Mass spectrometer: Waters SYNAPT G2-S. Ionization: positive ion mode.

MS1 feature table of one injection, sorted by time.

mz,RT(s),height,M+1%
986.702,852,8.6e2,-
806.560,852,8.2e2,-
915.660,852,8.2e2,-
766.616,852,8.1e2,-
783.510,852,7.9e2,-
701.470,852,7.5e2,-
962.758,852,7.1e2,-
1001.693,852,6.6e2,-
679.466,854,2.3e3,42
773.527,854,2.2e3,-
649.476,854,2.0e3,-
182.189,854,1.9e3,-
603.435,854,1.6e3,-
811.546,854,1.6e3,-
759.513,854,1.5e3,-
592.497,854,1.4e3,-
811.621,854,1.4e3,-
960.675,854,1.1e3,-
873.579,854,7.6e2,-
843.587,854,7.6e2,-
939.642,854,6.7e2,-
787.543,856,2.6e3,-
705.482,856,1.9e3,-
659.610,856,1.6e3,-
869.587,856,1.5e3,-
536.163,856,1.4e3,-
722.575,856,1.4e3,-
995.661,856,1.2e3,-
853.652,856,1.2e3,-
814.566,856,1.0e3,-
924.701,856,9.5e2,91
999.690,856,8.9e2,-
928.633,856,8.4e2,-
839.284,856,7.6e2,-
643.524,858,1.0e4,39
659.498,858,8.2e3,-
618.512,858,7.3e3,-
799.545,858,6.3e3,-
661.503,858,2.1e3,-
587.463,858,2.0e3,-
